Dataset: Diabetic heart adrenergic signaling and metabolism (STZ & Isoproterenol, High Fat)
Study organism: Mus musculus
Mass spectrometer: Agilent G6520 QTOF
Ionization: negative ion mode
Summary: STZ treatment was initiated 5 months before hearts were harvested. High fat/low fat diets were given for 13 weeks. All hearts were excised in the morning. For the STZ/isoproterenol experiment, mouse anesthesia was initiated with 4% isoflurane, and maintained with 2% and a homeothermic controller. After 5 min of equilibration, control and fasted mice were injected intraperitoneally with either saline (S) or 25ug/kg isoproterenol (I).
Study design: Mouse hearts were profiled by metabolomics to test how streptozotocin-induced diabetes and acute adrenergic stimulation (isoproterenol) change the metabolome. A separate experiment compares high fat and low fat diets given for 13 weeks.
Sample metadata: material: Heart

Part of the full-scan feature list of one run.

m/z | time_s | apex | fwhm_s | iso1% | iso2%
255.232 | 798 | 1.3e3 | 18 | - | -
637.350 | 798 | 1.2e3 | 82 | - | -
317.098 | 798 | 9.1e2 | 13 | - | -
421.230 | 798 | 8.2e2 | 14 | - | -
450.303 | 798 | 7.6e2 | 7 | - | -
318.145 | 799 | 6.8e2 | 14 | - | -
472.249 | 800 | 1.3e3 | 60 | - | -
529.292 | 800 | 1.2e3 | 44 | - | -
711.940 | 800 | 7.5e2 | 28 | - | -
527.288 | 800 | 7.3e2 | 8 | - | -
446.245 | 801 | 8.6e2 | 17 | - | -
192.071 | 801 | 8.0e2 | 58 | - | -
417.267 | 801 | 7.7e2 | 16 | - | -
276.055 | 802 | 1.3e3 | 17 | - | -
486.255 | 802 | 1.0e3 | 45 | - | -
168.840 | 802 | 8.3e2 | 5 | - | -
389.130 | 803 | 1.1e3 | 22 | - | -
289.911 | 803 | 8.8e2 | 15 | - | -
390.135 | 803 | 8.4e2 | 25 | - | -
516.276 | 803 | 7.0e2 | 8 | - | -
491.271 | 804 | 1.2e3 | 18 | - | -
289.075 | 804 | 8.7e2 | 22 | - | -
156.948 | 804 | 8.5e2 | 27 | - | -
391.274 | 804 | 8.1e2 | 7 | - | -
460.243 | 804 | 8.0e2 | 12 | - | -
361.191 | 804 | 7.0e2 | 9 | - | -
415.178 | 804 | 6.9e2 | 20 | - | -
255.825 | 805 | 1.2e3 | 43 | - | -
297.821 | 805 | 1.0e3 | 8 | - | -
519.275 | 805 | 7.5e2 | 5 | - | -
532.315 | 805 | 6.9e2 | 8 | - | -
172.832 | 806 | 1.2e3 | 65 | - | -
444.244 | 807 | 1.2e3 | 69 | - | -
209.936 | 807 | 1.2e3 | 67 | - | -
253.012 | 807 | 9.8e2 | 14 | - | -
346.093 | 807 | 8.2e2 | 20 | - | -
444.137 | 807 | 8.1e2 | 38 | - | -
196.996 | 807 | 7.5e2 | 26 | - | -
304.065 | 807 | 7.2e2 | 19 | - | -
276.050 | 808 | 1.4e3 | 23 | - | -
513.293 | 808 | 1.3e3 | 11 | - | -
285.098 | 808 | 8.7e2 | 21 | - | -
476.332 | 808 | 8.3e2 | 8 | - | -
699.374 | 808 | 7.2e2 | 27 | - | -
473.274 | 809 | 1.2e3 | 17 | - | -
271.104 | 809 | 1.1e3 | 27 | - | -
248.046 | 809 | 8.8e2 | 38 | - | -
365.228 | 809 | 7.9e2 | 22 | - | -
176.985 | 809 | 7.9e2 | 21 | - | -
697.349 | 809 | 7.0e2 | 28 | - | -
477.285 | 809 | 7.0e2 | 8 | - | -
458.225 | 810 | 9.1e2 | 45 | - | -
278.152 | 810 | 7.1e2 | 8 | - | -
312.909 | 811 | 9.4e2 | 20 | - | -
499.281 | 811 | 8.4e2 | 20 | - | -
473.284 | 812 | 1.3e3 | 7 | - | -
490.288 | 812 | 1.1e3 | 48 | - | -
459.299 | 812 | 9.7e2 | 8 | - | -
671.339 | 812 | 9.2e2 | 105 | - | -
527.282 | 812 | 7.7e2 | 21 | - | -
966.001 | 813 | 1.3e3 | 100 | - | -
248.975 | 813 | 1.1e3 | 53 | - | -
635.210 | 814 | 9.2e2 | 26 | - | -
259.983 | 814 | 8.9e2 | 20 | - | -
446.247 | 814 | 8.6e2 | 9 | - | -
404.232 | 814 | 7.9e2 | 30 | - | -
486.252 | 815 | 9.7e2 | 12 | - | -
326.032 | 815 | 8.9e2 | 9 | - | -
257.927 | 815 | 8.1e2 | 23 | - | -
336.900 | 816 | 1.1e3 | 94 | - | -
219.847 | 816 | 1.1e3 | 74 | - | -
502.267 | 816 | 1.1e3 | 37 | - | -
474.248 | 816 | 1.0e3 | 11 | - | -
389.129 | 816 | 7.9e2 | 8 | - | -
521.112 | 816 | 7.0e2 | 39 | - | -
443.140 | 817 | 1.4e3 | 13 | - | -
530.315 | 817 | 9.6e2 | 60 | - | -
477.271 | 817 | 8.7e2 | 7 | - | -
460.232 | 817 | 8.3e2 | 14 | - | -
471.265 | 817 | 7.3e2 | 56 | - | -
643.360 | 817 | 7.2e2 | 54 | - | -
285.102 | 817 | 7.0e2 | 10 | - | -
257.821 | 818 | 1.2e3 | 137 | - | -
389.123 | 818 | 1.0e3 | 14 | - | -
195.035 | 818 | 1.0e3 | 55 | - | -
505.279 | 819 | 1.2e3 | 27 | - | -
275.109 | 819 | 8.4e2 | 8 | - | -
450.311 | 819 | 7.6e2 | 6 | - | -
582.375 | 819 | 7.1e2 | 10 | - | -
312.908 | 820 | 1.2e3 | 13 | - | -
276.052 | 820 | 1.2e3 | 41 | - | -
406.252 | 820 | 8.6e2 | 36 | - | -
459.306 | 821 | 1.2e3 | 15 | - | -
317.097 | 821 | 1.0e3 | 28 | - | -
519.273 | 821 | 7.7e2 | 10 | - | -
423.272 | 821 | 7.2e2 | 9 | - | -
446.237 | 822 | 1.1e3 | 6 | - | -
346.096 | 822 | 1.1e3 | 12 | - | -
390.127 | 822 | 8.0e2 | 10 | - | -
527.274 | 822 | 6.9e2 | 9 | - | -
491.267 | 823 | 1.3e3 | 16 | - | -
607.374 | 823 | 7.0e2 | 11 | - | -
450.301 | 824 | 7.9e2 | 8 | - | -
435.286 | 825 | 1.3e3 | 6 | - | -
477.282 | 825 | 9.5e2 | 16 | - | -
283.266 | 826 | 1.3e3 | 49 | - | -
255.824 | 827 | 1.0e3 | 47 | - | -
431.179 | 827 | 7.7e2 | 18 | - | -
663.353 | 827 | 7.3e2 | 22 | - | -
985.000 | 827 | 6.9e2 | 12 | - | -
116.932 | 828 | 7.7e2 | 8 | - | -
196.996 | 828 | 7.3e2 | 16 | - | -
211.081 | 829 | 1.2e3 | 86 | - | -
450.311 | 829 | 7.8e2 | 15 | - | -
361.188 | 829 | 7.0e2 | 15 | - | -
208.072 | 830 | 8.7e2 | 22 | - | -
365.232 | 830 | 7.8e2 | 26 | - | -
162.843 | 831 | 1.1e3 | 8 | - | -
132.996 | 831 | 7.7e2 | 8 | - | -
263.008 | 832 | 1.1e3 | 91 | - | -
476.323 | 832 | 9.0e2 | 8 | - | -
192.071 | 832 | 7.5e2 | 27 | - | -
188.940 | 832 | 6.8e2 | 32 | - | -
504.291 | 833 | 1.1e3 | 28 | - | -
326.034 | 833 | 9.4e2 | 7 | - | -
418.240 | 833 | 8.4e2 | 16 | - | -
582.368 | 833 | 7.9e2 | 68 | - | -
531.288 | 833 | 7.7e2 | 14 | - | -
516.286 | 833 | 7.4e2 | 13 | - | -
259.980 | 833 | 6.9e2 | 9 | - | -
445.262 | 834 | 7.7e2 | 7 | - | -
403.004 | 834 | 7.0e2 | 62 | - | -
473.286 | 835 | 1.4e3 | 11 | - | -
462.273 | 835 | 1.3e3 | 44 | - | -
155.949 | 835 | 1.2e3 | 23 | - | -
312.908 | 835 | 1.0e3 | 29 | - | -
404.235 | 835 | 1.0e3 | 49 | - | -
423.276 | 835 | 8.5e2 | 14 | - | -
636.366 | 835 | 7.4e2 | 13 | - | -
416.271 | 836 | 1.3e3 | 164 | - | -
475.298 | 837 | 1.1e3 | 42 | - | -
513.292 | 837 | 1.0e3 | 9 | - | -
111.001 | 837 | 7.7e2 | 6 | - | -
519.281 | 837 | 7.6e2 | 27 | - | -
499.275 | 837 | 7.6e2 | 8 | - | -
515.291 | 838 | 1.4e3 | 10 | - | -
272.887 | 838 | 1.4e3 | 72 | - | -
603.961 | 838 | 7.2e2 | 124 | - | -
462.278 | 839 | 1.2e3 | 11 | - | -
490.291 | 839 | 1.1e3 | 23 | - | -
504.299 | 839 | 9.6e2 | 8 | - | -
116.931 | 839 | 9.1e2 | 20 | - | -
168.838 | 839 | 8.6e2 | 49 | - | -
257.824 | 840 | 8.5e2 | 7 | - | -
474.263 | 840 | 8.0e2 | 13 | - | -
290.909 | 840 | 7.1e2 | 5 | - | -
329.094 | 841 | 9.3e2 | 19 | - | -
637.346 | 841 | 8.7e2 | 18 | - | -
219.849 | 841 | 6.9e2 | 11 | - | -
388.136 | 843 | 1.3e3 | 29 | - | -
505.272 | 843 | 1.0e3 | 12 | - | -
248.976 | 843 | 1.0e3 | 57 | - | -
517.282 | 844 | 1.5e3 | 70 | - | -
529.290 | 844 | 1.2e3 | 95 | - | -
472.254 | 844 | 1.2e3 | 73 | - | -
304.173 | 844 | 8.5e2 | 52 | - | -
527.282 | 844 | 7.7e2 | 40 | - | -
432.266 | 845 | 1.3e3 | 113 | - | -
504.295 | 845 | 9.1e2 | 11 | - | -
419.277 | 845 | 8.3e2 | 29 | - | -
219.847 | 845 | 7.5e2 | 108 | - | -
637.356 | 846 | 1.1e3 | 23 | - | -
316.064 | 846 | 9.8e2 | 32 | - | -
661.371 | 846 | 8.3e2 | 55 | - | -
421.231 | 846 | 6.9e2 | 9 | - | -
516.296 | 847 | 9.1e2 | 14 | - | -
290.905 | 847 | 7.6e2 | 12 | - | -
257.821 | 847 | 7.0e2 | 26 | - | -
297.826 | 848 | 1.2e3 | 31 | - | -
291.103 | 848 | 7.5e2 | 22 | - | -
486.256 | 850 | 8.8e2 | 11 | - | -
329.099 | 850 | 8.4e2 | 5 | - | -
515.283 | 851 | 1.5e3 | 21 | - | -
505.280 | 851 | 1.3e3 | 30 | - | -
459.305 | 851 | 1.1e3 | 26 | - | -
317.100 | 851 | 9.5e2 | 12 | - | -
361.187 | 851 | 9.2e2 | 22 | - | -
347.213 | 851 | 8.4e2 | 17 | - | -
415.179 | 851 | 7.0e2 | 23 | - | -
465.260 | 853 | 7.1e2 | 12 | - | -
328.962 | 853 | 7.0e2 | 36 | - | -
176.900 | 854 | 8.9e2 | 7 | - | -
138.942 | 854 | 8.0e2 | 31 | - | -
474.256 | 854 | 7.6e2 | 10 | - | -
390.131 | 854 | 7.5e2 | 32 | - | -
196.994 | 855 | 1.0e3 | 37 | - | -
288.074 | 855 | 7.4e2 | 7 | - | -
326.032 | 856 | 1.0e3 | 10 | - | -
346.094 | 856 | 9.4e2 | 7 | - | -
460.247 | 856 | 6.8e2 | 7 | - | -
405.161 | 857 | 1.4e3 | 48 | - | -
174.061 | 857 | 1.2e3 | 132 | - | -
442.142 | 857 | 8.9e2 | 22 | - | -
418.241 | 857 | 7.5e2 | 6 | - | -
445.254 | 857 | 6.9e2 | 5 | - | -
141.018 | 858 | 1.0e3 | 28 | - | -
476.323 | 859 | 1.1e3 | 31 | - | -
458.219 | 859 | 6.8e2 | 19 | - | -
578.013 | 860 | 1.1e3 | 11 | - | -
475.303 | 861 | 1.2e3 | 10 | - | -
408.014 | 861 | 1.0e3 | 7 | - | -
530.319 | 861 | 9.6e2 | 19 | - | -
684.083 | 861 | 9.1e2 | 8 | - | -
156.948 | 861 | 8.9e2 | 47 | - | -
443.137 | 862 | 1.2e3 | 24 | - | -
619.996 | 862 | 1.0e3 | 11 | - | -
192.071 | 862 | 7.9e2 | 42 | - | -
736.030 | 862 | 7.2e2 | 10 | - | -
598.012 | 862 | 6.9e2 | 8 | - | -
365.228 | 863 | 1.0e3 | 90 | - | -
275.107 | 864 | 1.0e3 | 45 | - | -
336.898 | 864 | 1.0e3 | 9 | - | -
321.200 | 864 | 8.2e2 | 26 | - | -
421.227 | 864 | 8.1e2 | 22 | - | -
504.295 | 865 | 1.0e3 | 23 | - | -
391.261 | 865 | 8.9e2 | 11 | - | -
462.277 | 866 | 1.4e3 | 19 | - | -
290.908 | 866 | 1.0e3 | 47 | - | -
490.298 | 866 | 1.0e3 | 13 | - | -
465.144 | 866 | 7.0e2 | 13 | - | -
116.931 | 867 | 1.2e3 | 30 | - | -
477.284 | 867 | 1.0e3 | 16 | - | -
486.249 | 867 | 9.3e2 | 17 | - | -
257.929 | 867 | 7.1e2 | 11 | - | -
248.048 | 867 | 6.9e2 | 32 | - | -
459.305 | 868 | 1.2e3 | 7 | - | -
176.899 | 868 | 1.2e3 | 15 | - | -
253.015 | 868 | 1.1e3 | 10 | - | -
442.145 | 868 | 7.4e2 | 7 | - | -
291.100 | 868 | 7.3e2 | 14 | - | -
565.313 | 868 | 7.3e2 | 13 | - | -
513.296 | 869 | 1.4e3 | 41 | - | -
490.288 | 869 | 1.0e3 | 7 | - | -
209.936 | 869 | 9.7e2 | 8 | - | -
233.048 | 869 | 9.5e2 | 5 | - | -
607.375 | 869 | 8.4e2 | 12 | - | -
271.102 | 869 | 7.7e2 | 45 | - | -
293.892 | 869 | 7.6e2 | 15 | - | -
547.310 | 869 | 7.5e2 | 6 | - | -
259.982 | 869 | 7.5e2 | 37 | - | -
177.042 | 869 | 6.9e2 | 10 | - | -
341.034 | 870 | 8.5e2 | 116 | - | -
261.129 | 870 | 8.0e2 | 61 | - | -
161.844 | 871 | 1.4e3 | 206 | - | -
388.135 | 871 | 1.2e3 | 26 | - | -
416.270 | 872 | 1.4e3 | 44 | - | -
530.312 | 872 | 1.1e3 | 15 | - | -
637.345 | 872 | 8.8e2 | 10 | - | -
270.909 | 872 | 8.3e2 | 8 | - | -
195.033 | 872 | 7.1e2 | 23 | - | -
418.242 | 873 | 1.0e3 | 8 | - | -
459.313 | 874 | 1.2e3 | 8 | - | -
505.284 | 874 | 9.4e2 | 16 | - | -
431.278 | 874 | 9.3e2 | 32 | - | -
448.273 | 875 | 1.0e3 | 64 | - | -
294.892 | 875 | 7.3e2 | 33 | - | -
663.362 | 875 | 7.0e2 | 8 | - | -
514.283 | 875 | 7.0e2 | 9 | - | -
446.244 | 876 | 9.0e2 | 17 | - | -
259.922 | 876 | 7.5e2 | 63 | - | -
636.358 | 876 | 7.1e2 | 85 | - | -
691.978 | 877 | 9.5e2 | 100 | - | -
138.940 | 877 | 8.6e2 | 16 | - | -
442.135 | 878 | 7.9e2 | 8 | - | -
661.377 | 878 | 7.2e2 | 23 | - | -
155.948 | 879 | 1.0e3 | 51 | - | -
637.356 | 879 | 9.5e2 | 20 | - | -
476.335 | 880 | 1.4e3 | 18 | - | -
531.297 | 880 | 1.1e3 | 29 | - | -
607.380 | 880 | 8.8e2 | 30 | - | -
138.942 | 880 | 8.5e2 | 54 | - | -
582.365 | 880 | 8.1e2 | 9 | - | -
409.286 | 880 | 7.0e2 | 13 | - | -
235.923 | 881 | 8.1e2 | 85 | - | -
419.279 | 881 | 7.8e2 | 12 | - | -
459.307 | 882 | 1.1e3 | 9 | - | -
390.131 | 882 | 8.2e2 | 12 | - | -
176.900 | 884 | 7.8e2 | 10 | - | -
457.292 | 884 | 7.2e2 | 8 | - | -
421.225 | 884 | 7.0e2 | 15 | - | -
591.327 | 884 | 7.0e2 | 20 | - | -
159.847 | 885 | 1.3e3 | 207 | - | -
195.909 | 885 | 1.2e3 | 61 | - | -
432.269 | 885 | 1.1e3 | 43 | - | -
405.160 | 885 | 1.1e3 | 8 | - | -
317.100 | 885 | 1.0e3 | 10 | - | -
477.285 | 885 | 9.4e2 | 7 | - | -
502.268 | 885 | 8.6e2 | 10 | - | -
217.104 | 885 | 7.3e2 | 12 | - | -
339.040 | 886 | 1.6e3 | 8 | - | -
255.234 | 886 | 1.2e3 | 139 | - | -
274.881 | 886 | 8.4e2 | 11 | - | -
195.033 | 886 | 8.3e2 | 16 | - | -
329.095 | 887 | 1.0e3 | 46 | - | -
299.823 | 887 | 9.5e2 | 56 | - | -
196.994 | 887 | 9.0e2 | 13 | - | -
361.191 | 887 | 8.1e2 | 43 | - | -
418.237 | 888 | 9.3e2 | 10 | - | -
458.226 | 888 | 8.0e2 | 13 | - | -
209.064 | 888 | 6.8e2 | 21 | - | -
476.331 | 889 | 1.3e3 | 17 | - | -
517.277 | 889 | 1.2e3 | 5 | - | -
530.321 | 889 | 1.0e3 | 22 | - | -
546.311 | 889 | 7.2e2 | 41 | - | -
255.823 | 890 | 9.5e2 | 16 | - | -
663.353 | 890 | 7.0e2 | 18 | - | -
272.887 | 891 | 1.5e3 | 24 | - | -
156.948 | 891 | 1.2e3 | 115 | - | -
263.006 | 892 | 1.2e3 | 18 | - | -
283.263 | 892 | 9.4e2 | 9 | - | -
637.341 | 892 | 8.9e2 | 9 | - | -
196.998 | 892 | 8.3e2 | 7 | - | -
675.363 | 892 | 6.9e2 | 31 | - | -
211.080 | 893 | 1.4e3 | 71 | - | -
278.156 | 893 | 9.4e2 | 103 | - | -
958.242 | 893 | 9.0e2 | 17 | - | -
619.342 | 893 | 7.8e2 | 27 | - | -
490.291 | 894 | 1.3e3 | 54 | - | -
136.890 | 894 | 1.2e3 | 8 | - | -
582.371 | 894 | 9.6e2 | 55 | - | -
984.996 | 894 | 7.4e2 | 76 | - | -
275.107 | 895 | 9.4e2 | 33 | - | -
661.368 | 895 | 8.4e2 | 18 | 54 | -
256.960 | 895 | 7.6e2 | 16 | - | -
389.127 | 896 | 8.7e2 | 50 | - | -
436.279 | 896 | 7.7e2 | 21 | - | -
276.053 | 897 | 1.1e3 | 60 | - | -
418.242 | 897 | 9.4e2 | 12 | - | -
531.294 | 897 | 9.0e2 | 6 | - | -
591.330 | 897 | 7.7e2 | 14 | - | -
388.137 | 898 | 1.2e3 | 10 | - | -
446.249 | 898 | 1.0e3 | 20 | - | -
293.892 | 898 | 7.8e2 | 30 | - | -
532.311 | 898 | 7.3e2 | 12 | - | -
938.005 | 899 | 1.3e3 | 171 | - | -
233.048 | 899 | 1.0e3 | 6 | - | -
443.131 | 899 | 9.1e2 | 6 | - | -
365.225 | 899 | 8.3e2 | 27 | - | -
419.255 | 899 | 8.0e2 | 7 | - | -
673.362 | 900 | 1.4e3 | 156 | - | -
472.249 | 900 | 1.1e3 | 13 | - | -
617.348 | 901 | 1.2e3 | 81 | - | -
405.162 | 901 | 1.2e3 | 39 | - | -
448.271 | 901 | 1.1e3 | 39 | - | -
637.354 | 901 | 8.9e2 | 15 | - | -
493.251 | 901 | 7.4e2 | 5 | - | -
476.333 | 902 | 1.4e3 | 23 | - | -
274.885 | 902 | 8.5e2 | 13 | - | -
195.035 | 903 | 8.7e2 | 88 | - | -
565.315 | 903 | 7.5e2 | 24 | 54 | -
462.274 | 904 | 1.3e3 | 33 | - | -
257.927 | 904 | 8.0e2 | 27 | - | -
146.030 | 904 | 7.3e2 | 54 | - | -
176.899 | 905 | 9.4e2 | 10 | - | -
176.047 | 906 | 1.5e3 | 70 | - | -
519.285 | 906 | 8.2e2 | 14 | - | -
420.247 | 906 | 6.8e2 | 17 | - | -
671.338 | 907 | 1.0e3 | 189 | - | -
448.278 | 907 | 9.1e2 | 11 | - | -
270.900 | 907 | 8.9e2 | 11 | - | -
255.824 | 907 | 7.3e2 | 13 | - | -
450.307 | 908 | 1.3e3 | 80 | - | -
443.135 | 908 | 1.1e3 | 25 | 40 | -
132.870 | 908 | 7.8e2 | 5 | - | -
304.173 | 908 | 7.5e2 | 42 | - | -
248.045 | 908 | 7.0e2 | 38 | - | -
347.214 | 909 | 9.6e2 | 56 | - | -
591.338 | 909 | 7.6e2 | 14 | - | -
445.265 | 909 | 7.5e2 | 12 | - | -
471.263 | 909 | 7.2e2 | 12 | - | -
233.045 | 910 | 1.2e3 | 5 | - | -
317.097 | 910 | 1.1e3 | 75 | - | -
404.233 | 910 | 1.1e3 | 31 | - | -
312.909 | 910 | 1.1e3 | 50 | - | -
462.278 | 911 | 1.3e3 | 6 | - | -
257.822 | 911 | 8.9e2 | 40 | - | -
527.280 | 912 | 8.0e2 | 61 | - | -
499.282 | 913 | 9.8e2 | 55 | - | -
196.995 | 913 | 7.9e2 | 25 | - | -
491.271 | 914 | 1.5e3 | 86 | - | -
513.297 | 914 | 1.4e3 | 54 | - | -
505.279 | 914 | 1.2e3 | 30 | - | -
530.314 | 915 | 1.2e3 | 17 | - | -
116.931 | 915 | 8.3e2 | 13 | - | -
390.129 | 915 | 8.0e2 | 33 | - | -
516.290 | 915 | 7.7e2 | 8 | - | -
464.288 | 915 | 7.1e2 | 6 | - | -
500.266 | 915 | 7.1e2 | 18 | - | -
291.100 | 915 | 6.9e2 | 16 | - | -
663.360 | 915 | 6.9e2 | 13 | - | -
